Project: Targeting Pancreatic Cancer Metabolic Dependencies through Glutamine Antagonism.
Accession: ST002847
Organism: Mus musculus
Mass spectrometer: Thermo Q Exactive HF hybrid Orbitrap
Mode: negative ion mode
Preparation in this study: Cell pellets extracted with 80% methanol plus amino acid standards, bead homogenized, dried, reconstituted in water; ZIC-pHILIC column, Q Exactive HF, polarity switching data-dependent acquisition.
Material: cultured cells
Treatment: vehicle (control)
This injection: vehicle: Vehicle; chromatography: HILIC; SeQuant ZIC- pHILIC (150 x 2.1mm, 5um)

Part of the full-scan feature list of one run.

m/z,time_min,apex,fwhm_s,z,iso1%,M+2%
419.087,16.32,5.3e4,34,-,-,-
169.097,16.32,3.1e4,39,-,-,-
87.008,16.34,9.6e4,9,-,-,-
158.943,16.34,6.2e4,39,-,-,-
96.986,16.34,5.2e4,23,-,-,-
304.060,16.34,4.7e4,18,-,-,-
78.017,16.34,3.3e4,10,-,-,-
196.866,16.36,1.2e5,164,-,-,-
117.018,16.36,7.2e4,14,-,-,-
121.941,16.36,3.5e4,7,-,-,-
116.927,16.36,2.9e4,12,-,-,-
236.910,16.36,2.8e4,90,-,-,-
154.965,16.36,2.7e4,17,-,-,-
94.962,16.41,9.3e4,14,-,-,-
80.964,16.41,8.6e4,29,-,-,-
179.056,16.41,2.9e4,13,-,-,-
121.942,16.43,3.3e4,5,-,-,-
78.028,16.43,2.9e4,14,-,-,-
308.071,16.43,2.8e4,106,-,-,-
370.020,16.45,3.5e4,16,-,-,-
87.008,16.47,8.2e4,8,-,-,-
91.037,16.47,4.3e4,28,-,-,-
121.942,16.47,3.0e4,9,-,-,-
121.898,16.47,2.8e4,13,-,-,-
78.017,16.49,2.7e4,10,-,-,-
78.040,16.54,3.3e4,13,-,-,-
121.899,16.54,2.9e4,21,-,-,-
134.864,16.56,8.3e4,16,-,-,-
162.959,16.56,4.7e4,39,-,-,-
173.957,16.56,3.3e4,35,-,-,-
78.018,16.56,3.2e4,18,-,-,-
404.130,16.56,2.7e4,13,-,-,-
312.890,16.60,1.8e5,94,-,-,-
121.919,16.62,4.0e4,15,-,-,-
390.114,16.62,3.1e4,17,-,-,-
190.971,16.64,1.7e5,8,-,-,-
94.963,16.64,9.1e4,16,-,-,-
96.951,16.64,5.2e4,17,-,-,-
175.946,16.64,2.9e4,35,-,-,-
191.065,16.67,1.0e5,8,1,5,-
294.880,16.67,5.8e4,94,-,-,-
85.028,16.67,5.7e4,37,-,-,-
91.005,16.67,4.5e4,8,-,-,-
78.945,16.67,3.8e4,7,-,-,-
114.901,16.67,2.7e4,53,-,-,-
174.904,16.67,2.6e4,8,-,-,-
126.904,16.69,9.9e4,79,-,-,-
121.942,16.69,2.9e4,13,-,-,-
168.990,16.69,2.7e4,26,-,-,-
205.832,16.71,1.4e5,231,-,-,-
325.183,16.73,6.2e4,106,-,-,-
339.199,16.73,5.0e4,86,-,-,-
235.912,16.73,4.1e4,82,1,13,-
121.921,16.73,3.7e4,13,-,-,-
404.094,16.73,3.3e4,16,-,-,-
168.990,16.73,2.9e4,17,-,-,-
190.972,16.76,1.5e5,7,-,-,-
360.970,16.76,8.7e4,37,1,9,-
91.006,16.76,4.8e4,12,-,-,-
116.982,16.76,3.6e4,11,-,-,-
164.959,16.76,3.4e4,44,-,-,-
78.017,16.76,3.0e4,17,-,-,-
121.899,16.76,2.7e4,20,-,-,-
121.944,16.76,2.6e4,7,-,-,-
601.007,16.78,5.8e4,19,-,-,-
265.147,16.78,4.8e4,104,-,-,-
174.937,16.78,3.0e4,26,-,-,-
80.964,16.80,8.2e4,25,-,-,-
376.099,16.80,5.0e4,20,1,20,-
121.920,16.82,4.2e4,17,-,-,-
78.028,16.82,2.7e4,5,-,-,-
578.771,16.82,2.6e4,13,2,103,-
203.834,16.85,1.3e5,267,-,-,-
96.952,16.85,3.9e4,13,-,-,-
121.897,16.85,3.3e4,8,-,-,-
330.901,16.87,4.7e4,90,-,-,-
622.989,16.87,4.0e4,19,1,20,-
78.039,16.87,3.2e4,5,-,-,-
78.946,16.87,2.9e4,23,-,-,-
78.028,16.87,2.6e4,12,-,-,-
157.122,16.89,2.6e4,78,-,-,-
94.996,16.91,9.1e4,34,-,-,-
91.037,16.91,4.6e4,34,-,-,-
78.039,16.91,3.5e4,9,-,-,-
121.941,16.93,2.9e4,13,-,-,-
190.970,16.95,1.2e5,9,-,-,-
204.033,16.95,7.0e4,17,1,18,-
248.023,16.95,6.5e4,19,-,-,-
116.982,16.95,5.1e4,23,-,-,-
121.921,16.95,3.5e4,19,-,-,-
94.962,16.98,8.7e4,9,-,-,-
173.957,16.98,2.7e4,24,-,-,-
121.943,16.98,2.7e4,5,-,-,-
240.870,16.98,2.6e4,21,-,-,-
311.168,17.00,6.1e4,120,-,-,-
362.083,17.00,5.4e4,14,-,-,-
78.040,17.00,2.7e4,8,-,-,-
94.963,17.02,8.6e4,8,-,-,-
78.017,17.02,2.8e4,8,-,-,-
191.068,17.05,9.0e4,7,-,-,-
94.997,17.05,7.7e4,7,-,-,-
121.923,17.05,3.8e4,8,-,-,-
91.037,17.05,3.6e4,8,-,-,-
164.959,17.05,3.2e4,31,-,-,-
121.943,17.05,3.0e4,21,-,-,-
127.983,17.05,2.9e4,15,-,-,-
147.029,17.07,2.6e4,35,-,-,-
121.899,17.09,2.7e4,17,-,-,-
78.019,17.09,2.6e4,10,-,-,-
87.008,17.11,7.0e4,74,-,-,-
121.922,17.11,3.4e4,9,-,-,-
78.041,17.11,2.7e4,7,-,-,-
132.867,17.14,1.1e5,16,-,-,-
82.953,17.16,4.7e4,484,-,-,-
78.018,17.16,2.6e4,7,-,-,-
134.864,17.18,7.5e4,25,-,-,-
329.049,17.18,4.0e4,24,-,-,-
114.901,17.20,2.6e4,37,-,-,-
185.081,17.23,3.8e4,76,-,-,-
121.922,17.23,3.5e4,7,-,-,-
179.056,17.23,3.0e4,18,-,-,-
94.963,17.25,9.7e4,17,-,-,-
158.943,17.25,5.7e4,33,-,-,-
94.991,17.25,5.6e4,60,-,-,-
91.005,17.25,4.5e4,19,-,-,-
127.983,17.25,3.6e4,19,-,-,-
121.943,17.25,2.7e4,11,-,-,-
172.916,17.25,2.6e4,13,-,-,-
419.087,17.27,5.7e4,29,1,24,-
128.035,17.27,3.9e4,20,-,-,-
170.020,17.27,3.1e4,28,-,-,-
80.964,17.29,8.1e4,11,-,-,-
176.935,17.29,3.6e4,28,-,-,-
193.023,17.29,2.9e4,30,-,-,-
96.986,17.34,3.6e4,22,-,-,-
157.123,17.36,2.6e4,54,-,-,-
94.996,17.38,1.0e5,30,-,-,-
191.068,17.38,7.8e4,25,-,-,-
162.959,17.38,7.5e4,29,-,-,-
78.971,17.38,2.6e4,23,-,-,-
158.943,17.40,7.2e4,24,-,-,-
173.957,17.40,5.9e4,44,-,-,-
114.935,17.42,1.9e5,12,-,-,-
190.972,17.42,9.2e4,30,-,-,-
121.922,17.42,3.2e4,10,-,-,-
74.024,17.42,2.8e4,50,-,-,-
78.945,17.42,2.7e4,47,-,-,-
134.864,17.44,3.1e4,17,-,-,-
121.900,17.47,2.7e4,6,-,-,-
114.935,17.49,1.8e5,8,-,-,-
94.996,17.51,6.9e4,10,-,-,-
89.042,17.53,8.2e4,10,-,-,-
80.964,17.53,7.7e4,88,-,-,-
169.098,17.53,4.5e4,22,-,-,-
93.018,17.53,3.8e4,117,-,-,-
94.963,17.55,8.3e4,4,-,-,-
133.013,17.55,5.5e4,41,-,-,-
91.037,17.55,4.5e4,17,-,-,-
121.919,17.57,3.5e4,8,-,-,-
170.020,17.57,3.2e4,42,-,-,-
94.963,17.62,1.0e5,8,-,-,-
91.005,17.62,4.8e4,41,-,-,-
96.951,17.62,3.7e4,33,-,-,-
76.957,17.62,2.6e4,33,-,-,-
121.920,17.64,3.3e4,12,-,-,-
121.943,17.64,2.6e4,24,-,-,-
89.042,17.69,9.9e4,41,-,-,-
179.055,17.71,3.3e4,96,-,-,-
114.935,17.73,1.9e5,13,-,-,-
94.996,17.73,8.1e4,15,-,-,-
188.938,17.77,2.8e4,45,-,-,-
131.081,17.79,8.4e4,21,-,-,-
128.035,17.82,3.7e4,45,-,-,-
94.963,17.84,6.5e4,7,-,-,-
191.066,17.86,4.8e4,24,-,-,-
91.036,17.86,4.6e4,24,-,-,-
93.018,17.86,3.8e4,17,-,-,-
116.950,17.86,3.0e4,25,-,-,-
121.921,17.86,3.0e4,8,-,-,-
172.998,17.86,2.9e4,29,-,-,-
96.986,17.86,2.9e4,16,-,-,-
169.097,17.90,4.2e4,89,-,-,-
94.991,17.95,6.6e4,47,-,-,-
121.924,17.95,2.8e4,7,-,-,-
165.019,17.99,1.4e5,74,1,6,-
121.028,17.99,6.1e4,185,-,-,-
118.950,17.99,3.3e4,11,-,-,-
94.996,18.01,8.2e4,12,-,-,-
209.008,18.01,4.8e4,15,-,-,-
94.963,18.04,1.0e5,7,-,-,-
127.983,18.04,4.0e4,15,-,-,-
99.924,18.04,3.7e4,73,-,-,-
172.916,18.04,3.3e4,15,-,-,-
116.904,18.04,3.2e4,15,-,-,-
114.935,18.10,1.8e5,5,-,-,-
93.018,18.13,3.5e4,25,-,-,-
143.914,18.13,3.2e4,84,-,-,-
158.943,18.15,7.9e4,60,-,-,-
91.037,18.15,4.6e4,11,-,-,-
191.067,18.15,4.0e4,11,-,-,-
116.950,18.15,3.3e4,11,-,-,-
96.986,18.15,2.9e4,12,-,-,-
165.019,18.17,1.0e5,54,-,-,-
172.998,18.17,3.4e4,9,-,-,-
121.922,18.17,3.1e4,9,-,-,-
170.020,18.17,2.9e4,25,-,-,-
94.996,18.19,1.0e5,5,-,-,-
121.920,18.19,3.1e4,7,-,-,-
126.904,18.22,1.6e5,457,-,-,-
192.911,18.22,2.8e4,22,-,-,-
94.963,18.26,1.0e5,18,-,-,-
117.927,18.26,8.9e4,47,-,-,-
91.005,18.26,4.5e4,14,-,-,-
127.983,18.26,4.5e4,14,-,-,-
172.916,18.26,4.2e4,14,-,-,-
190.971,18.26,3.8e4,14,-,-,-
116.905,18.26,3.7e4,14,-,-,-
96.951,18.26,2.8e4,14,-,-,-
166.015,18.26,2.8e4,14,-,-,-
76.957,18.26,2.6e4,14,-,-,-
96.976,18.28,1.1e5,83,-,-,-
121.923,18.28,2.7e4,5,-,-,-
94.991,18.33,6.6e4,20,-,-,-
192.910,18.35,2.8e4,107,-,-,-
155.946,18.38,2.8e4,17,-,-,-
91.037,18.40,4.2e4,8,-,-,-
91.006,18.40,4.1e4,8,-,-,-
127.983,18.40,3.9e4,8,-,-,-
172.917,18.40,3.4e4,8,-,-,-
116.951,18.40,3.3e4,8,-,-,-
191.067,18.40,3.2e4,16,-,-,-
190.972,18.40,3.2e4,8,-,-,-
116.905,18.40,3.1e4,8,-,-,-
94.996,18.42,1.0e5,27,-,-,-
76.981,18.42,2.6e4,16,-,-,-
170.020,18.45,3.8e4,27,-,-,-
125.899,18.47,1.7e5,22,-,-,-
94.962,18.47,9.8e4,9,-,-,-
94.996,18.49,1.1e5,15,-,-,-
91.036,18.49,4.7e4,18,-,-,-
116.950,18.49,3.5e4,18,-,-,-
117.927,18.51,1.1e5,28,-,-,-
169.097,18.51,4.7e4,45,1,9,-
143.915,18.51,2.6e4,15,-,-,-
195.905,18.54,1.2e5,80,-,-,-
93.018,18.54,3.5e4,15,-,-,-
89.042,18.56,9.1e4,71,-,-,-
174.954,18.56,5.5e4,45,-,-,-
127.983,18.58,3.8e4,8,-,-,-
236.920,18.58,3.1e4,131,-,-,-
94.991,18.60,6.7e4,17,-,-,-
121.921,18.63,2.8e4,7,-,-,-
190.971,18.67,2.9e4,21,-,-,-
166.014,18.67,2.8e4,21,-,-,-
323.145,18.69,5.0e4,26,-,-,-
121.920,18.69,3.3e4,13,-,-,-
116.951,18.71,2.8e4,16,-,-,-
96.986,18.74,2.7e4,26,-,-,-
121.921,18.76,3.2e4,9,-,-,-
76.981,18.76,2.8e4,31,-,-,-
170.020,18.78,4.3e4,26,-,-,-
128.036,18.78,3.7e4,16,-,-,-
94.991,18.80,8.0e4,18,-,-,-
208.934,18.85,4.3e4,82,-,-,-
94.963,18.85,3.7e4,11,-,-,-
96.976,18.87,1.3e5,78,-,-,-
158.943,18.87,7.2e4,79,-,-,-
80.964,18.87,7.2e4,18,-,-,-
170.020,18.87,3.6e4,28,-,-,-
127.982,18.92,4.6e4,11,-,-,-
94.996,18.94,9.2e4,16,-,-,-
122.966,18.96,6.4e4,62,-,-,-
172.998,18.96,4.8e4,5,-,-,-
155.946,18.96,4.6e4,28,-,-,-
128.035,18.96,4.4e4,78,-,-,-
94.962,18.99,9.8e4,11,-,-,-
153.111,19.03,3.9e4,7,-,-,-
128.036,19.03,3.5e4,6,-,-,-
116.951,19.03,3.3e4,6,-,-,-
166.015,19.05,2.6e4,19,-,-,-
94.963,19.08,1.1e5,38,-,-,-
116.904,19.08,3.6e4,15,-,-,-
76.957,19.08,2.9e4,12,-,-,-
272.882,19.10,7.3e4,35,-,-,-
121.919,19.12,2.7e4,8,-,-,-
135.028,19.12,2.6e4,137,-,-,-
172.998,19.14,4.8e4,11,-,-,-
91.036,19.14,4.5e4,9,-,-,-
117.927,19.17,7.2e4,20,-,-,-
94.963,19.19,9.9e4,8,-,-,-
94.991,19.19,8.9e4,13,-,-,-
172.917,19.19,4.4e4,12,-,-,-
127.983,19.19,3.7e4,13,-,-,-
93.018,19.19,3.2e4,19,-,-,-
116.905,19.19,2.8e4,9,-,-,-
185.090,19.21,4.1e4,24,-,-,-
179.055,19.21,2.6e4,17,-,-,-
170.020,19.23,4.9e4,21,-,-,-
313.185,19.23,4.0e4,21,1,18,-
319.063,19.28,7.9e4,24,-,-,-
321.199,19.28,5.6e4,21,-,-,-
172.998,19.28,5.1e4,18,-,-,-
91.037,19.28,4.5e4,18,-,-,-
76.981,19.28,2.9e4,18,-,-,-
94.996,19.30,1.1e5,8,-,-,-
265.056,19.30,3.8e4,20,-,-,-
193.104,19.30,2.9e4,22,-,-,-
157.123,19.30,2.8e4,40,-,-,-
139.006,19.32,9.9e4,7,-,-,-
121.921,19.32,2.9e4,11,-,-,-
169.097,19.34,5.4e4,25,-,-,-
93.018,19.34,3.9e4,11,-,-,-
94.963,19.36,1.1e5,9,-,-,-
94.991,19.36,8.2e4,18,-,-,-
80.964,19.36,7.1e4,20,-,-,-
327.077,19.36,5.3e4,22,-,-,-
172.915,19.36,4.9e4,11,-,-,-
91.005,19.36,4.7e4,9,-,-,-
166.014,19.36,2.6e4,11,-,-,-
185.081,19.39,2.8e4,217,-,-,-
179.055,19.39,2.6e4,39,-,-,-
121.917,19.39,2.6e4,8,-,-,-
111.007,19.41,9.9e4,49,-,-,-
94.996,19.43,1.1e5,9,-,-,-
169.097,19.45,4.2e4,11,-,-,-
170.020,19.45,3.9e4,15,-,-,-
94.963,19.47,1.1e5,15,-,-,-
139.006,19.47,1.1e5,8,-,-,-
91.005,19.47,4.7e4,21,-,-,-
80.964,19.54,7.0e4,17,-,-,-
93.018,19.54,3.8e4,12,-,-,-
94.996,19.61,1.1e5,7,-,-,-
118.950,19.61,2.9e4,43,-,-,-
121.917,19.63,2.9e4,11,-,-,-
94.991,19.65,1.0e5,9,-,-,-
132.867,19.65,2.8e4,27,-,-,-
94.996,19.70,1.1e5,12,-,-,-
94.963,19.72,1.0e5,8,-,-,-
93.018,19.72,4.3e4,23,-,-,-
127.983,19.72,3.9e4,9,-,-,-
91.037,19.74,4.5e4,12,-,-,-
94.991,19.76,9.7e4,11,-,-,-
121.918,19.76,2.9e4,9,-,-,-
94.962,19.79,1.1e5,4,-,-,-
169.097,19.79,5.6e4,28,-,-,-
91.037,19.83,4.8e4,10,-,-,-
121.028,19.83,4.0e4,35,-,-,-
188.938,19.85,4.1e4,120,-,-,-
166.092,19.85,2.6e4,19,-,-,-
158.943,19.88,5.0e4,20,-,-,-
80.964,19.90,7.1e4,58,-,-,-
121.916,19.90,2.9e4,8,-,-,-
179.055,19.90,2.7e4,19,-,-,-
94.962,19.94,8.1e4,7,-,-,-
145.097,19.94,6.8e4,12,-,-,-
172.998,19.97,5.4e4,7,-,-,-
139.006,20.01,1.2e5,43,-,-,-
91.037,20.03,4.6e4,13,-,-,-
94.963,20.05,1.2e5,22,-,-,-
172.916,20.05,5.8e4,15,-,-,-
127.983,20.05,4.8e4,20,-,-,-
91.005,20.05,4.7e4,20,-,-,-
156.944,20.05,2.6e4,21,-,-,-
172.999,20.07,6.2e4,13,-,-,-
155.946,20.07,5.2e4,65,1,14,-
170.020,20.07,4.0e4,35,-,-,-
93.018,20.07,3.3e4,7,-,-,-
121.919,20.07,3.0e4,9,-,-,-
128.035,20.10,4.4e4,104,-,-,-
174.106,20.14,2.7e4,8,-,-,-
155.946,20.16,4.1e4,63,-,-,-
170.020,20.19,3.8e4,27,-,-,-
94.996,20.21,1.1e5,9,-,-,-
172.998,20.21,5.6e4,11,-,-,-
91.037,20.21,5.1e4,11,-,-,-
76.981,20.21,3.0e4,43,-,-,-
173.144,20.21,2.8e4,11,-,-,-
154.981,20.21,2.7e4,21,-,-,-
145.098,20.21,2.7e4,14,-,-,-
195.086,20.23,1.2e5,21,1,6,-
179.055,20.23,2.8e4,95,-,-,-
91.037,20.25,4.3e4,6,-,-,-
245.086,20.27,4.8e4,26,-,-,-
187.070,20.27,4.1e4,22,-,-,-
235.078,20.27,3.9e4,29,-,-,-
135.029,20.27,3.4e4,8,-,-,-
311.058,20.27,2.7e4,30,-,-,-
94.962,20.29,8.2e4,9,-,-,-
178.059,20.29,4.3e4,27,-,-,-
170.020,20.29,3.1e4,49,-,-,-
182.108,20.29,2.9e4,23,-,-,-
303.071,20.29,2.6e4,27,-,-,-
121.028,20.32,4.6e4,113,-,-,-
121.918,20.32,3.0e4,6,-,-,-
173.063,20.32,2.9e4,10,-,-,-
301.050,20.32,2.8e4,23,-,-,-
293.062,20.34,2.7e4,23,-,-,-
205.094,20.38,1.5e5,25,-,-,-
93.018,20.38,4.1e4,18,-,-,-
183.156,20.38,3.2e4,17,-,-,-
